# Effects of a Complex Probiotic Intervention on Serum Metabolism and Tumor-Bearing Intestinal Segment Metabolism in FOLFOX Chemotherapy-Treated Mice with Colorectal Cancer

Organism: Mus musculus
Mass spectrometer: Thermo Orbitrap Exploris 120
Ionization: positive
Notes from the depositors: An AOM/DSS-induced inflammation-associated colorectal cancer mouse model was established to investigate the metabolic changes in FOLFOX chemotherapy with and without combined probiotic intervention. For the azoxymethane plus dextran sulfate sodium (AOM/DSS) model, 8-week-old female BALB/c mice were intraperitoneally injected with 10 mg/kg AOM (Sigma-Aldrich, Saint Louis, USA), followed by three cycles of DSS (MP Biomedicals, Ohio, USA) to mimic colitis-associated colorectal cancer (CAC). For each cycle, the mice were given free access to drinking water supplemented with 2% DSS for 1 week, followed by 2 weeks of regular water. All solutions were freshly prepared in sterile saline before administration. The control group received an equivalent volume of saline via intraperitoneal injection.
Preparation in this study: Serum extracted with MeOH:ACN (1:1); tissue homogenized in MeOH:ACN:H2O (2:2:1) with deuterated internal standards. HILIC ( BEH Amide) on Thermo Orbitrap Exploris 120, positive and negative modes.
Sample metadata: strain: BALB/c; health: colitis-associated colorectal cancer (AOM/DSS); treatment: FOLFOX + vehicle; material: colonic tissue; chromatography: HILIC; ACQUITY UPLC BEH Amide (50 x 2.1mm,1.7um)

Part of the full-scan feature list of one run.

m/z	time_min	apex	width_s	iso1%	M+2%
389.121	4.63	3.0e5	5	-	-
521.969	4.63	2.4e5	7	-	-
185.071	4.64	1.8e6	7	-	-
222.029	4.64	1.4e6	8	-	-
618.354	4.64	1.1e6	3	125	-
358.873	4.64	7.8e5	2	38	-
304.032	4.64	6.1e5	8	-	-
487.098	4.64	4.8e5	6	-	-
888.126	4.64	4.5e5	3	-	-
204.147	4.64	3.7e5	21	-	-
357.934	4.64	2.7e5	15	-	-
304.098	4.64	2.5e5	7	-	-
158.128	4.64	2.3e5	21	-	-
1114.029	4.64	2.2e5	6	-	-
342.017	4.65	9.0e5	8	-	-
125.000	4.65	6.0e5	7	-	-
326.014	4.65	5.9e5	8	-	-
939.922	4.65	3.7e5	3	-	-
363.999	4.65	3.6e5	9	-	-
98.985	4.65	3.6e5	5	-	-
940.067	4.65	2.9e5	4	-	-
412.248	4.65	2.6e5	49	48	-
341.988	4.65	2.5e5	9	-	-
421.983	4.65	2.3e5	7	-	-
736.713	4.66	1.4e6	3	101	-
340.028	4.66	8.6e5	12	-	-
584.988	4.66	5.2e5	3	95	-
249.637	4.66	5.1e5	4	-	-
623.686	4.66	3.7e5	2	-	-
556.820	4.66	2.9e5	20	67	-
393.235	4.66	2.8e5	3	-	-
443.965	4.66	2.7e5	9	-	-
223.627	4.66	2.4e5	3	-	-
523.564	4.67	2.3e6	3	-	-
523.314	4.67	2.0e6	3	72	-
505.805	4.67	1.5e6	3	-	-
505.554	4.67	1.2e6	3	51	-
673.737	4.67	9.6e5	3	85	-
524.066	4.67	7.0e5	3	-	-
345.078	4.67	6.8e5	6	17	-
538.781	4.67	5.6e5	2	-	-
697.415	4.67	3.6e5	3	-	-
939.780	4.67	2.5e5	3	-	-
717.705	4.68	2.7e6	3	114	-
538.530	4.68	4.7e5	3	-	-
184.096	4.68	4.5e5	9	-	-
992.798	4.68	2.9e5	6	-	-
366.691	4.69	5.5e5	3	-	-
486.254	4.69	5.0e5	3	-	-
234.650	4.69	2.9e5	7	-	-
435.258	4.69	2.6e5	3	66	-
414.884	4.69	2.3e5	19	-	-
375.224	4.71	2.7e6	3	-	-
518.244	4.71	4.9e5	2	-	-
188.115	4.71	3.6e5	3	-	-
437.261	4.72	2.1e6	3	44	-
478.769	4.72	1.3e6	5	55	-
380.203	4.72	8.2e5	2	61	-
597.305	4.72	5.5e5	3	85	-
372.556	4.72	5.1e5	2	-	-
429.738	4.72	3.7e5	3	51	-
230.635	4.72	3.3e5	3	-	-
358.700	4.72	2.8e5	3	-	-
755.082	4.73	6.8e5	2	-	-
708.373	4.73	4.9e5	4	-	-
755.417	4.73	4.5e5	2	-	-
332.687	4.73	4.3e5	3	-	-
216.632	4.74	4.5e5	3	-	-
384.539	4.74	4.5e5	4	56	-
662.005	4.74	2.4e5	5	87	-
260.148	4.75	3.7e5	4	-	-
259.146	4.75	3.3e5	4	-	-
252.150	4.75	2.3e5	3	-	-
367.056	4.75	2.2e5	3	-	-
275.934	4.75	2.2e5	26	-	-
760.802	4.75	2.2e5	5	-	-
701.388	4.76	8.4e5	3	131	-
619.347	4.76	6.9e5	3	-	-
619.548	4.76	6.4e5	3	-	-
773.932	4.76	5.9e5	3	57	-
619.147	4.76	5.1e5	3	-	-
619.749	4.76	5.0e5	3	-	-
627.201	4.76	4.7e5	3	-	-
774.183	4.76	4.5e5	3	-	-
773.681	4.76	2.6e5	3	-	-
692.044	4.77	1.4e6	2	104	-
300.683	4.77	1.0e6	3	21	-
115.086	4.77	3.8e5	26	-	-
590.825	4.77	2.5e5	3	52	-
548.804	4.77	2.3e5	3	-	-
116.070	4.78	2.2e6	36	6	-
663.028	4.78	1.6e6	3	-	-
133.097	4.78	1.6e6	22	6	-
663.362	4.78	8.1e5	2	-	-
605.287	4.78	6.1e5	4	75	-
451.240	4.78	4.6e5	9	84	-
358.185	4.78	3.3e5	7	-	-
414.236	4.78	2.9e5	3	-	-
437.225	4.78	2.8e5	3	-	-
295.078	4.79	4.0e5	9	-	-
429.761	4.79	2.7e5	3	48	-
328.695	4.81	2.0e6	3	31	-
197.101	4.81	1.1e6	10	-	-
213.075	4.81	3.1e5	10	-	-
354.948	4.81	2.9e5	2	-	-
381.722	4.81	2.5e5	7	49	-
355.199	4.81	2.3e5	3	-	-
489.262	4.82	3.2e5	5	50	-
317.060	4.82	2.7e5	11	-	-
546.806	4.83	1.4e6	3	57	-
386.719	4.83	6.5e5	3	48	-
364.873	4.83	5.0e5	3	84	-
349.203	4.83	4.0e5	3	-	-
130.097	4.84	3.1e5	19	-	-
663.819	4.84	2.9e5	5	70	-
169.094	4.85	4.9e5	12	-	-
157.108	4.85	4.9e5	14	-	-
205.154	4.85	3.7e5	19	-	-
561.285	4.85	3.5e5	5	70	-
757.400	4.85	3.1e5	2	-	-
387.031	4.85	2.5e5	12	-	-
189.134	4.86	3.0e6	18	9	6
176.116	4.86	3.0e6	14	5	-
301.152	4.86	2.2e6	3	13	-
514.814	4.86	5.3e5	4	60	-
222.655	4.86	2.4e5	9	-	-
70.066	4.86	2.3e5	13	-	-
130.086	4.87	2.6e6	12	6	-
364.203	4.87	1.9e6	3	36	-
84.081	4.87	9.3e5	14	-	-
443.267	4.87	7.7e5	5	42	-
586.779	4.87	4.9e5	3	82	-
704.841	4.87	4.1e5	7	80	-
325.160	4.88	1.2e6	7	16	-
252.162	4.88	3.8e5	7	25	-
208.652	4.88	3.6e5	7	-	-
279.686	4.88	2.4e5	7	-	-
550.962	4.90	4.5e5	3	86	-
347.142	4.90	2.3e5	7	-	-
185.116	4.91	1.1e6	9	17	-
272.171	4.91	6.3e5	9	-	-
175.105	4.91	5.8e5	13	-	-
287.669	4.91	5.6e5	4	32	-
286.692	4.91	5.0e5	5	28	-
305.186	4.91	4.0e5	28	-	-
175.134	4.91	3.5e5	11	-	-
369.224	4.91	3.3e5	9	-	-
252.169	4.91	2.7e5	6	-	-
175.142	4.91	2.5e5	10	-	-
666.838	4.92	5.5e5	5	75	-
514.292	4.92	5.3e5	4	58	-
604.300	4.92	3.9e5	3	64	-
353.194	4.92	2.4e5	5	-	-
916.499	4.93	3.1e5	7	-	-
491.742	4.93	2.7e5	6	71	-
280.661	4.94	1.8e6	3	22	-
110.071	4.94	7.8e5	34	-	-
916.388	4.94	3.8e5	4	-	-
547.278	4.94	3.3e5	5	59	-
344.722	4.94	3.2e5	3	-	-
216.632	4.94	2.9e5	3	-	-
916.277	4.94	2.7e5	6	136	-
491.763	4.94	2.6e5	3	77	-
276.169	4.94	2.4e5	6	-	-
916.721	4.94	2.2e5	9	-	-
385.716	4.95	4.8e5	3	-	-
652.835	4.95	4.1e5	3	75	-
911.969	4.95	2.9e5	3	-	-
379.708	4.95	2.4e5	5	-	-
1030.810	4.95	2.3e5	6	-	-
260.148	4.96	2.8e6	3	25	-
161.128	4.96	2.7e6	4	7	-
341.218	4.96	4.6e5	9	-	-
372.228	4.96	3.7e5	4	53	-
230.634	4.96	3.4e5	3	-	-
144.102	4.96	2.7e5	4	-	-
233.642	4.98	8.3e5	6	23	-
365.713	4.98	2.5e5	5	47	-
1030.936	4.98	2.5e5	7	-	-
546.300	4.99	5.9e5	3	-	-
769.151	4.99	2.7e5	3	-	-
387.216	5.00	1.5e6	3	38	-
226.180	5.00	3.1e5	61	-	-
271.686	5.00	3.0e5	4	32	-
343.700	5.00	2.6e5	3	-	-
409.740	5.00	2.2e5	3	-	-
422.748	5.01	5.4e5	4	45	-
214.647	5.02	1.3e6	4	21	-
302.164	5.02	6.8e5	4	34	-
193.131	5.02	4.1e5	5	-	-
472.270	5.02	3.9e5	4	60	-
428.286	5.02	2.4e5	4	-	-
175.143	5.03	2.1e6	8	18	-
175.138	5.03	7.0e5	7	-	-
298.187	5.03	5.5e5	17	15	-
352.706	5.03	5.4e5	4	35	-
151.061	5.03	3.8e5	94	-	-
744.086	5.03	3.6e5	3	113	-
734.742	5.05	4.9e5	4	136	-
365.209	5.05	3.5e5	10	-	-
